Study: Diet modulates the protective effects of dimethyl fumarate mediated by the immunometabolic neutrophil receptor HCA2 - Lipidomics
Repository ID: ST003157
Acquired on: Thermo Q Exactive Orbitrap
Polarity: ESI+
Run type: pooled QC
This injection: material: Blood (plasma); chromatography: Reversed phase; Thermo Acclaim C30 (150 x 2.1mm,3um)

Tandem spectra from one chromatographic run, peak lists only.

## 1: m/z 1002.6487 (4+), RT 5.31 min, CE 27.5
(283.176 | 7); (307.264 | 7); (309.280 | 100); (310.284 | 21); (355.352 | 6); (518.873 | 6); (785.502 | 6); (848.034 | 8); (877.097 | 8); (1271.905 | 9); (1280.563 | 9); (1794.223 | 8)

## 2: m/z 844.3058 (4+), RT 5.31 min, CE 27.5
(309.280 | 100); (310.282 | 19); (345.885 | 9); (356.163 | 7); (386.639 | 9); (386.989 | 7); (485.812 | 10); (508.213 | 11); (803.072 | 11); (1076.155 | 11); (2314.354 | 11)

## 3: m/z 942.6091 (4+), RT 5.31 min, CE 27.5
(300.198 | 9); (300.642 | 10); (307.264 | 14); (309.279 | 62); (310.282 | 14); (646.751 | 13); (942.608 | 100); (1640.787 | 15)

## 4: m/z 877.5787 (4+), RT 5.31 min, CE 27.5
(307.264 | 7); (309.280 | 100); (310.286 | 24); (507.990 | 6); (532.895 | 8); (741.902 | 8); (1067.126 | 8); (2556.736 | 9)

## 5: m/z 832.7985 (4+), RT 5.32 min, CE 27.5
(245.410 | 5); (283.265 | 7); (307.263 | 9); (309.280 | 100); (310.283 | 21); (612.357 | 8); (674.717 | 7); (1437.089 | 9); (2999.261 | 10)

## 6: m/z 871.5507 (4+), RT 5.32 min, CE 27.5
(283.263 | 15); (309.279 | 100); (310.284 | 35); (383.589 | 10); (464.203 | 10); (465.625 | 10); (505.979 | 11); (586.540 | 12); (664.293 | 12); (665.896 | 10); (1252.359 | 13); (3420.403 | 13)

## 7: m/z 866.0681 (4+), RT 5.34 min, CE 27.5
(309.280 | 100); (310.285 | 17); (397.948 | 9); (572.204 | 10); (579.690 | 11); (1577.514 | 14)

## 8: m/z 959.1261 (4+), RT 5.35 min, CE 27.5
(305.833 | 6); (307.264 | 7); (309.280 | 100); (310.283 | 20); (327.204 | 7); (508.302 | 9); (706.284 | 8); (1772.549 | 8); (1794.579 | 8); (1968.786 | 7); (2907.823 | 9)

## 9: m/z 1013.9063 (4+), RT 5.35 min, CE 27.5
(294.669 | 7); (300.017 | 7); (309.280 | 100); (310.283 | 17); (419.876 | 6); (508.316 | 14); (1559.246 | 10); (2383.543 | 11)

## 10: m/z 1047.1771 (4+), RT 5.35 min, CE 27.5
(309.280 | 100); (310.284 | 20); (348.410 | 8); (403.873 | 10); (422.002 | 9); (430.080 | 10); (487.418 | 10); (508.299 | 12); (677.853 | 11); (1784.344 | 12); (1823.968 | 13); (1911.793 | 12); (4173.430 | 14)

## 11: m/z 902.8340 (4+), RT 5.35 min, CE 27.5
(309.280 | 100); (310.283 | 15); (354.716 | 15); (386.352 | 13); (494.853 | 14); (603.537 | 21); (896.744 | 16); (1291.061 | 19); (2285.368 | 18)

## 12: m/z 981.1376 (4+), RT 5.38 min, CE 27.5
(309.280 | 100); (310.284 | 18); (327.204 | 6); (346.364 | 5); (351.946 | 6); (409.716 | 5); (508.259 | 11); (950.398 | 7); (1704.724 | 8); (2133.268 | 8); (2285.569 | 7); (2661.776 | 8); (3605.353 | 8)

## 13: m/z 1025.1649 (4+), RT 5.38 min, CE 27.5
(309.280 | 100); (310.282 | 30); (374.738 | 8); (452.590 | 8); (604.102 | 10); (604.209 | 9); (913.359 | 10); (953.859 | 10); (1095.911 | 11); (2907.735 | 12); (2960.879 | 13)

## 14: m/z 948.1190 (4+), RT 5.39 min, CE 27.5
(261.254 | 5); (309.280 | 100); (310.283 | 17); (354.651 | 6); (416.607 | 5); (486.868 | 6); (508.201 | 11); (648.594 | 7); (674.726 | 7); (775.362 | 7); (830.188 | 8); (2948.979 | 9)

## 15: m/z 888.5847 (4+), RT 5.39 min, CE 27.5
(260.184 | 5); (294.667 | 6); (309.280 | 100); (310.284 | 23); (1132.192 | 9); (1537.841 | 10); (1951.656 | 8); (2553.429 | 10); (3070.333 | 11)

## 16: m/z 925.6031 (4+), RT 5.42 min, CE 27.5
(309.280 | 100); (310.284 | 15); (371.227 | 8); (438.129 | 8); (507.281 | 9); (508.175 | 11); (678.957 | 9); (687.283 | 8); (689.149 | 8); (980.879 | 9)

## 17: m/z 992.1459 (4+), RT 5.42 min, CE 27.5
(283.178 | 5); (305.234 | 4); (309.280 | 100); (310.285 | 22); (327.200 | 8); (371.226 | 5); (374.950 | 5); (389.625 | 5); (415.255 | 6); (537.182 | 5); (1196.881 | 6); (1469.477 | 7); (3491.864 | 7)

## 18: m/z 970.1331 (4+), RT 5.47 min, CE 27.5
(283.176 | 6); (309.280 | 100); (310.283 | 18); (351.928 | 5); (375.205 | 7); (415.258 | 6); (508.189 | 5); (1535.388 | 6); (1679.668 | 7); (1864.777 | 7); (2415.319 | 8)

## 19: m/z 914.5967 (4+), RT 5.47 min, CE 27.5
(283.263 | 6); (309.280 | 100); (310.284 | 25); (461.154 | 6); (730.457 | 6); (759.711 | 5); (852.820 | 7); (1145.907 | 7); (2149.940 | 8); (2588.261 | 9); (2760.813 | 9)

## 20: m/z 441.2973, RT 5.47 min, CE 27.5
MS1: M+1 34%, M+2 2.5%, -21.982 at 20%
(51.079 | 21); (91.949 | 84); (97.030 | 22); (101.941 | 24); (122.130 | 25); (441.298 | 100)

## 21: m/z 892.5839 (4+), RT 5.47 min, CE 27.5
(284.691 | 8); (293.447 | 7); (309.279 | 100); (310.285 | 22); (396.879 | 8); (419.637 | 9); (492.636 | 9); (493.757 | 8); (866.633 | 11); (2365.157 | 14)

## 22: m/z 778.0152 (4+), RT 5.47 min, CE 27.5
(217.936 | 11); (239.563 | 12); (254.544 | 12); (307.266 | 13); (309.280 | 100); (310.285 | 16); (490.664 | 15); (534.127 | 14); (587.759 | 14); (641.968 | 13); (891.395 | 15); (1670.632 | 17)

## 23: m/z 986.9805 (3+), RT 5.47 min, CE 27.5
(206.670 | 12); (236.721 | 13); (307.264 | 35); (309.279 | 100); (310.283 | 28); (316.813 | 13); (333.925 | 13); (393.855 | 18); (447.360 | 15); (582.902 | 19); (627.212 | 18); (921.412 | 20); (982.316 | 22); (1149.410 | 23); (1705.775 | 22); (1809.208 | 26); (2353.216 | 27); (2619.772 | 24)

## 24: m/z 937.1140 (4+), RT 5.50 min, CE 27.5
(276.234 | 5); (283.176 | 6); (293.009 | 6); (309.280 | 100); (310.282 | 29); (371.231 | 6); (419.229 | 6); (465.954 | 7); (535.097 | 6); (718.195 | 6)

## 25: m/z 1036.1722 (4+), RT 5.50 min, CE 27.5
(309.280 | 100); (310.283 | 36); (320.183 | 10); (323.374 | 11); (327.204 | 10); (329.291 | 10); (934.567 | 17); (1875.755 | 16); (1902.230 | 15); (2139.212 | 17); (2967.120 | 16)

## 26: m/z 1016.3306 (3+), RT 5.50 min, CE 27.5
(230.296 | 15); (239.151 | 15); (307.268 | 18); (309.279 | 100); (310.584 | 16); (379.010 | 17); (1325.346 | 26)

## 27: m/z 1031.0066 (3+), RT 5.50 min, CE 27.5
(225.611 | 24); (232.145 | 21); (307.266 | 30); (309.281 | 100); (310.285 | 25); (322.481 | 29); (397.901 | 29); (508.214 | 39); (553.545 | 31); (568.457 | 29); (624.373 | 30); (909.184 | 32); (1379.994 | 39); (2060.759 | 40)

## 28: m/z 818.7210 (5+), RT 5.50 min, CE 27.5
(300.454 | 9); (309.280 | 100); (402.213 | 9); (493.965 | 9); (558.438 | 10); (800.579 | 12); (2133.387 | 14); (2599.628 | 16); (3981.630 | 16)

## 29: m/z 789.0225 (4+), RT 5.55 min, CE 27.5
(300.287 | 6); (307.265 | 8); (309.099 | 6); (309.280 | 100); (310.284 | 20); (356.928 | 7); (450.749 | 8)

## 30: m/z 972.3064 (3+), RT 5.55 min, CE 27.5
(208.163 | 10); (242.476 | 10); (248.794 | 12); (264.117 | 12); (275.998 | 12); (307.266 | 24); (309.280 | 100); (419.238 | 13); (497.364 | 14); (686.669 | 15); (2320.665 | 21)

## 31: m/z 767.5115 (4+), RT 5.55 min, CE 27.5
(250.562 | 8); (280.569 | 8); (283.266 | 11); (307.263 | 10); (308.898 | 9); (309.280 | 100); (310.283 | 18); (339.387 | 10); (383.442 | 12); (390.758 | 10); (501.334 | 11); (1113.875 | 13); (1491.859 | 15); (2666.178 | 15)

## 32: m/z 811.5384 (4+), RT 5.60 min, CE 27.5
(283.178 | 5); (309.280 | 100); (310.282 | 21); (327.205 | 4); (503.316 | 5); (701.793 | 5); (801.122 | 5); (1494.404 | 6); (1612.355 | 5); (1832.427 | 6)

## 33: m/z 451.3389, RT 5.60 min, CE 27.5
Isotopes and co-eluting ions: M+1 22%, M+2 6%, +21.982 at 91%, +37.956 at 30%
(55.920 | 18); (91.949 | 46); (91.954 | 44); (140.017 | 24); (224.202 | 23); (451.340 | 100)

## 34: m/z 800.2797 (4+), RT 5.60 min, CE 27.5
(233.429 | 6); (307.265 | 7); (309.280 | 100); (310.284 | 14); (311.285 | 6); (451.509 | 7); (507.394 | 7); (634.762 | 7); (684.786 | 9); (879.750 | 8); (1773.459 | 9); (2943.859 | 11)

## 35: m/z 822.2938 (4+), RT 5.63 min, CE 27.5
(284.797 | 5); (293.034 | 6); (307.264 | 7); (309.280 | 100); (310.284 | 12); (387.392 | 5); (442.299 | 5); (508.241 | 7); (711.545 | 6); (763.483 | 7); (931.905 | 7); (1656.923 | 7)

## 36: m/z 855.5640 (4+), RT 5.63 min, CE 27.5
(268.867 | 5); (283.175 | 4); (283.266 | 5); (309.280 | 100); (310.282 | 22); (329.925 | 4); (340.432 | 4); (522.763 | 4); (589.124 | 4); (651.392 | 9); (680.543 | 5); (688.040 | 5); (725.977 | 5); (1465.360 | 6)

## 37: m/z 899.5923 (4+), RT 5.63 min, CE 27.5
(309.280 | 100); (310.284 | 14); (364.939 | 6); (425.198 | 6); (469.071 | 6); (508.224 | 9); (971.645 | 7); (1427.744 | 8); (1591.473 | 12); (2209.570 | 8)

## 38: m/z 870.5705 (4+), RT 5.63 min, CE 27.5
(283.263 | 9); (307.264 | 13); (309.280 | 100); (310.284 | 11); (429.967 | 11); (458.262 | 10); (476.121 | 11); (492.912 | 10); (634.778 | 15); (689.281 | 12); (768.208 | 10); (1581.192 | 14); (1985.460 | 12); (2691.708 | 13); (2734.724 | 14)

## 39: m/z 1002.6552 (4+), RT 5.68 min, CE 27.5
(283.361 | 6); (307.264 | 9); (309.280 | 100); (310.284 | 23); (446.223 | 6); (1552.555 | 12)

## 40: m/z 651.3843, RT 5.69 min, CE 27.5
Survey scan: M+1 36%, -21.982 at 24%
(91.951 | 19); (132.988 | 6); (184.074 | 28); (223.020 | 12); (311.032 | 5); (328.204 | 6); (651.387 | 100)

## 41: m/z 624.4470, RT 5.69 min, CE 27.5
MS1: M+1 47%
(91.949 | 100); (91.955 | 68); (114.964 | 40); (165.092 | 43); (215.092 | 36); (397.966 | 39); (617.714 | 46)

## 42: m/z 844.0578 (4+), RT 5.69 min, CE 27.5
(283.178 | 6); (284.352 | 4); (309.280 | 100); (310.284 | 19); (661.483 | 7); (691.623 | 5); (715.084 | 5); (785.472 | 9); (1462.484 | 6); (1539.125 | 6); (3017.279 | 7)

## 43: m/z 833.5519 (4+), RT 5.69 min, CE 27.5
(301.798 | 4); (309.245 | 6); (309.280 | 100); (310.283 | 27); (351.745 | 4); (941.562 | 5); (2013.945 | 7)

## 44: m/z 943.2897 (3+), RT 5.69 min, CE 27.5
(204.015 | 6); (204.038 | 6); (224.389 | 6); (234.209 | 7); (291.540 | 7); (307.265 | 15); (309.280 | 100); (310.284 | 29); (345.777 | 9); (350.987 | 7); (438.187 | 9); (493.237 | 7); (932.013 | 11); (1053.671 | 9)

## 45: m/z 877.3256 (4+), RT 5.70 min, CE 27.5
(309.280 | 100); (310.284 | 14); (440.774 | 5); (809.524 | 10)

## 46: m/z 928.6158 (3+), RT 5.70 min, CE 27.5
(193.976 | 8); (246.893 | 9); (307.265 | 11); (309.281 | 100); (310.285 | 19); (448.249 | 11); (508.235 | 12); (681.336 | 11); (789.714 | 13); (872.242 | 15); (1115.313 | 15); (1334.677 | 14); (1598.747 | 15)

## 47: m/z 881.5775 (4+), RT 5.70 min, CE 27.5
(280.920 | 8); (283.264 | 11); (309.280 | 100); (310.285 | 11); (333.230 | 9); (479.045 | 9); (506.998 | 11); (507.285 | 10); (641.458 | 11); (2087.481 | 15); (2420.530 | 15)

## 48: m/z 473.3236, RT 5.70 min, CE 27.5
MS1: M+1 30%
(57.070 | 86); (65.921 | 27); (71.086 | 100); (85.102 | 59); (91.951 | 47); (183.778 | 34); (226.212 | 43)

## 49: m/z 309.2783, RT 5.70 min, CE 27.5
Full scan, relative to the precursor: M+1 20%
(55.059 | 22); (68.995 | 24); (84.917 | 26); (91.954 | 100); (151.923 | 26); (189.181 | 24); (211.808 | 27)

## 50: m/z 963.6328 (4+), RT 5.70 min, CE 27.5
(283.263 | 34); (309.280 | 100); (310.281 | 25); (321.092 | 20); (413.677 | 30); (460.137 | 30); (464.439 | 22); (495.498 | 24); (517.896 | 29); (675.191 | 32); (708.224 | 28); (783.519 | 29); (931.344 | 29); (1482.361 | 31); (1595.543 | 29); (1738.190 | 33); (2634.352 | 32); (3439.430 | 41); (3553.781 | 33); (3789.373 | 38)

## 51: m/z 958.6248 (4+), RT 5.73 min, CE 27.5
(283.177 | 5); (308.267 | 6); (309.280 | 100); (310.283 | 19); (311.287 | 4); (311.704 | 4); (443.225 | 5); (508.234 | 7); (744.148 | 5); (1437.038 | 6)

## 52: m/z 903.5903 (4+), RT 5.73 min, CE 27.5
(256.995 | 7); (309.280 | 100); (310.284 | 13); (344.312 | 8); (431.337 | 10); (449.266 | 9); (507.054 | 10); (658.550 | 9); (770.189 | 9); (2264.186 | 11)

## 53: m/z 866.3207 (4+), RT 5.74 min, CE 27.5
(268.033 | 5); (280.891 | 6); (309.280 | 100); (310.283 | 13); (381.235 | 6); (417.941 | 6); (514.174 | 6); (657.354 | 7); (784.512 | 8); (798.476 | 10); (2358.025 | 9); (2831.569 | 13)

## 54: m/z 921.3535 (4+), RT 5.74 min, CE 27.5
(263.164 | 8); (285.185 | 8); (300.454 | 8); (307.603 | 8); (309.280 | 100); (310.283 | 18); (350.496 | 11); (434.676 | 8); (729.422 | 11); (785.506 | 23); (2053.864 | 12); (2150.617 | 12); (2162.933 | 12)

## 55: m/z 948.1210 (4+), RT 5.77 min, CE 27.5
(301.253 | 6); (303.916 | 6); (309.280 | 100); (310.284 | 25); (327.201 | 6); (917.563 | 7); (1576.564 | 9); (2220.860 | 11); (2452.805 | 8); (2572.342 | 9); (3001.644 | 8)

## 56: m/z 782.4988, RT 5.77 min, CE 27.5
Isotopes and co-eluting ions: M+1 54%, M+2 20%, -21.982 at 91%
(56.940 | 2); (86.939 | 3); (86.945 | 5); (89.060 | 5); (91.953 | 6); (133.087 | 3); (136.003 | 2); (160.869 | 2); (184.074 | 23); (246.773 | 2); (309.281 | 4); (415.420 | 2); (782.502 | 100)

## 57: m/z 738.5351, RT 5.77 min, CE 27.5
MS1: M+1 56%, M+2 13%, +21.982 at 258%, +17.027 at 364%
(87.896 | 41); (89.060 | 100); (91.952 | 73); (133.087 | 51); (192.885 | 47); (208.757 | 46); (264.977 | 46); (267.248 | 43); (276.110 | 49); (487.433 | 62); (625.505 | 46)

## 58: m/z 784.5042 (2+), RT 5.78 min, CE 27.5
(117.138 | 2); (124.722 | 2); (133.086 | 5); (144.431 | 2); (160.559 | 2); (184.074 | 8); (283.264 | 3); (309.281 | 16); (389.730 | 3); (784.504 | 100); (921.479 | 3); (967.327 | 3); (1344.646 | 3)

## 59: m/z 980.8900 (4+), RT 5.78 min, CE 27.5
(286.990 | 10); (309.279 | 100); (310.285 | 27); (398.240 | 10); (508.058 | 20); (774.932 | 13); (1202.368 | 14); (1922.794 | 16); (2326.871 | 16); (2980.941 | 17)

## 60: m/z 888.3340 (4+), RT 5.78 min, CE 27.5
(309.280 | 100); (310.284 | 29); (425.531 | 10); (443.324 | 9); (2645.798 | 13); (2646.719 | 15); (3033.387 | 16); (3246.010 | 17)
